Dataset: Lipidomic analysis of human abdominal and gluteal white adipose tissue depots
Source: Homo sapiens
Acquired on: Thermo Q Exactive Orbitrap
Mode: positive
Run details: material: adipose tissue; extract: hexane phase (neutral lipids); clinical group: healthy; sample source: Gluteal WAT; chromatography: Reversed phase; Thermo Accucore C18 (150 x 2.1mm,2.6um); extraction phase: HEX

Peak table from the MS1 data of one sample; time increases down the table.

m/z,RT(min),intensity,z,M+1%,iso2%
385.2107,14.52,8.9e4,-,-,-
474.3437,14.52,6.6e4,-,-,-
281.2119,14.52,6.2e4,-,-,-
328.3581,14.56,7.8e4,-,-,-
267.2326,14.56,7.0e4,-,-,-
694.6001,14.61,1.8e5,1,43,-
699.5555,14.61,1.2e5,-,-,-
720.6152,14.61,8.8e4,-,-,-
666.6050,14.65,3.5e5,1,48,-
671.5608,14.65,3.0e5,-,-,-
391.1081,14.65,7.7e4,-,-,-
552.1982,14.74,8.6e4,-,-,-
455.3145,14.74,7.5e4,-,-,-
651.3366,14.74,7.5e4,-,-,-
299.1107,14.79,2.4e5,-,-,-
281.1748,14.79,1.3e5,-,-,-
811.6415,14.79,1.3e5,-,-,-
815.6742,14.79,1.1e5,-,-,-
884.7364,14.79,1.0e5,-,-,-
915.7069,14.79,9.8e4,-,-,-
479.2628,14.79,9.2e4,-,-,-
889.6916,14.79,9.0e4,-,-,-
677.5134,14.83,3.5e5,1,38,-
451.2312,14.83,3.3e5,-,-,-
508.5464,14.83,2.8e5,-,-,-
685.6153,14.83,1.4e5,-,-,-
301.9009,14.83,9.1e4,-,-,-
432.3331,14.83,8.1e4,-,-,-
789.6006,14.87,1.1e5,-,-,-
858.7198,14.87,1.1e5,-,-,-
378.9013,14.87,9.1e4,-,-,-
644.4954,14.87,8.6e4,-,-,-
315.2537,14.87,8.2e4,-,-,-
325.2014,14.87,7.0e4,-,-,-
640.5889,14.92,1.4e6,1,38,-
638.6573,14.92,7.4e5,1,38,-
654.6173,14.92,7.0e5,1,55,-
758.6309,14.92,3.0e5,1,45,-
763.5862,14.92,2.2e5,-,-,-
834.7199,14.96,6.8e5,1,57,-
839.6749,14.96,5.6e5,1,62,-
634.6148,14.96,2.5e5,-,-,-
394.3025,14.96,1.5e5,-,-,-
420.3196,14.96,8.6e4,-,-,-
454.2939,14.96,8.4e4,-,-,-
279.1806,14.96,8.0e4,-,-,-
687.2034,14.96,7.8e4,-,-,-
670.5632,15.01,1.1e5,-,-,-
796.7393,15.01,8.6e4,-,-,-
442.1259,15.01,8.3e4,-,-,-
808.7039,15.05,2.9e5,1,49,-
813.6592,15.05,2.6e5,1,57,-
439.8727,15.05,7.8e4,-,-,-
619.5288,15.10,5.1e5,-,-,-
704.5330,15.10,2.7e5,-,-,-
614.5732,15.10,2.6e5,-,-,-
909.7201,15.10,1.3e5,-,-,-
860.7356,15.14,6.9e5,1,57,-
865.6909,15.14,6.1e5,1,60,-
904.7618,15.14,2.7e5,1,65,-
558.8586,15.14,7.6e4,-,-,-
648.6305,15.19,3.9e5,-,-,-
878.7457,15.19,1.5e5,1,71,-
881.6640,15.19,1.0e5,-,-,-
425.3661,15.19,8.1e4,-,-,-
651.3366,15.19,7.3e4,-,-,-
549.9191,15.19,7.1e4,-,-,-
755.5606,15.24,8.3e5,1,45,17
670.6075,15.24,2.1e5,-,-,-
370.2958,15.24,1.2e5,-,-,-
935.7365,15.24,1.0e5,-,-,-
415.1067,15.24,9.7e4,-,-,-
571.4613,15.24,9.1e4,-,-,-
847.7607,15.24,7.5e4,-,-,-
765.6020,15.28,1.4e6,1,48,-
729.5455,15.28,9.0e5,1,51,-
781.5767,15.28,3.2e5,-,-,-
930.7774,15.28,2.5e5,1,60,-
536.1670,15.28,1.5e5,-,-,-
253.1804,15.28,9.6e4,-,-,-
423.1998,15.32,3.6e5,-,-,-
300.2176,15.32,9.2e4,-,-,-
446.8889,15.32,9.0e4,-,-,-
469.3941,15.32,8.5e4,-,-,-
901.8065,15.32,7.4e4,-,-,-
628.6016,15.37,9.8e5,1,46,-
703.5297,15.37,6.1e5,-,-,-
794.6879,15.37,2.1e5,1,49,-
537.5728,15.37,2.0e5,-,-,-
799.6430,15.37,1.6e5,-,-,-
917.7226,15.41,4.6e5,-,-,-
913.7722,15.41,3.2e5,-,-,-
425.2157,15.41,2.1e5,-,-,-
789.6807,15.41,1.2e5,-,-,-
269.2481,15.41,1.1e5,-,-,-
879.8197,15.41,1.0e5,-,-,-
872.7723,15.41,8.2e4,-,-,-
791.6179,15.46,1.3e6,1,53,14
696.6150,15.46,5.7e5,1,48,-
807.5918,15.46,3.2e5,1,52,-
934.8091,15.46,1.1e5,-,-,-
480.8420,15.46,8.3e4,-,-,-
701.5708,15.50,3.3e5,1,46,-
768.6721,15.50,1.4e5,-,-,-
773.6258,15.50,9.4e4,-,-,-
372.1669,15.50,8.7e4,-,-,-
267.2325,15.50,7.6e4,-,-,-
886.7510,15.55,8.4e5,1,53,-
335.1259,15.55,7.4e5,1,23,-
891.7069,15.55,6.8e5,1,62,-
782.5811,15.55,2.7e5,-,-,-
675.5550,15.55,1.9e5,-,-,-
385.1548,15.55,9.2e4,-,-,-
544.4246,15.55,7.5e4,-,-,-
301.1416,15.59,9.5e5,-,-,-
784.6464,15.59,3.1e5,1,54,-
789.6019,15.59,2.7e5,1,48,-
853.7306,15.59,9.2e4,-,-,-
259.1911,15.59,7.5e4,-,-,-
648.6310,15.64,8.3e5,1,46,-
670.6119,15.64,5.6e5,1,53,-
622.6150,15.64,4.7e5,-,-,-
644.5971,15.64,3.9e5,-,-,-
836.6785,15.64,1.9e5,-,-,-
269.2269,15.64,1.5e5,-,-,-
841.6343,15.64,1.3e5,-,-,-
446.3486,15.64,8.2e4,-,-,-
454.2940,15.64,7.8e4,-,-,-
753.6440,15.64,7.7e4,-,-,-
337.2357,15.64,7.6e4,-,-,-
393.2993,15.68,5.3e5,-,-,-
495.8350,15.68,8.0e4,-,-,-
817.6336,15.72,8.9e5,1,56,-
722.6308,15.72,6.3e5,1,44,-
833.6072,15.72,2.5e5,1,71,-
583.8805,15.72,2.0e5,-,-,-
505.8645,15.72,1.8e5,-,-,-
417.3465,15.72,1.2e5,-,-,-
709.8267,15.72,9.8e4,-,-,-
879.7060,15.72,9.6e4,-,-,-
727.5865,15.77,4.3e5,1,46,-
536.4390,15.77,4.2e5,1,46,-
302.1449,15.77,1.9e5,-,-,-
342.8694,15.77,1.0e5,-,-,-
743.5602,15.77,8.1e4,-,-,-
486.3799,15.77,7.8e4,-,-,-
455.3146,15.77,7.3e4,-,-,-
810.6628,15.81,4.4e5,1,54,-
815.6177,15.81,3.4e5,-,-,-
862.6951,15.81,1.4e5,-,-,-
349.0608,15.81,1.1e5,-,-,-
593.9454,15.81,9.6e4,-,-,-
283.2271,15.81,7.8e4,-,-,-
369.8885,15.86,1.8e5,-,-,-
442.3025,15.90,1.1e5,-,-,-
289.2743,15.90,8.0e4,-,-,-
753.6024,15.95,2.6e5,1,44,-
749.6496,15.95,2.2e5,-,-,-
779.6180,15.95,1.8e5,-,-,-
313.3664,15.95,1.0e5,-,-,-
328.3580,15.95,7.7e4,-,-,-
620.6352,15.99,8.8e5,1,47,-
843.7036,15.99,5.6e5,1,53,21
912.7672,15.99,5.6e5,-,-,-
642.6174,15.99,3.5e5,-,-,-
918.7259,15.99,2.9e5,-,-,-
810.7184,15.99,2.6e5,1,59,-
815.6743,15.99,2.0e5,-,-,-
840.7548,15.99,1.1e5,-,-,-
943.7375,16.04,1.5e5,1,95,-
981.2802,16.08,1.1e6,1,90,49
980.2793,16.08,1.1e6,-,-,-
748.6461,16.08,4.1e5,-,-,-
879.7065,16.08,1.6e5,-,-,-
493.4258,16.08,1.6e5,-,-,-
938.7840,16.08,1.5e5,-,-,-
880.7564,16.08,1.3e5,-,-,-
490.8706,16.08,1.2e5,-,-,-
342.3738,16.08,1.2e5,-,-,-
467.4106,16.13,2.4e5,-,-,-
874.7504,16.13,1.8e5,-,-,-
705.5442,16.17,9.8e5,1,46,-
377.3270,16.17,1.0e5,-,-,-
872.7714,16.17,8.5e4,-,-,-
932.7915,16.21,4.1e5,1,67,-
883.6795,16.21,3.8e5,1,58,-
774.6619,16.21,2.6e5,1,68,-
835.6058,16.21,2.2e5,-,-,-
736.5772,16.21,2.1e5,1,54,-
808.7025,16.21,2.1e5,-,-,-
519.4413,16.21,1.7e5,-,-,-
465.3942,16.21,1.4e5,-,-,-
741.6709,16.21,1.3e5,-,-,-
935.7105,16.26,4.3e5,1,68,-
906.7746,16.26,4.2e5,1,62,-
493.1232,16.26,1.6e5,-,-,-
786.5995,16.26,1.5e5,-,-,-
252.1892,16.26,1.3e5,-,-,-
490.3756,16.26,1.2e5,-,-,-
754.6540,16.26,1.2e5,-,-,-
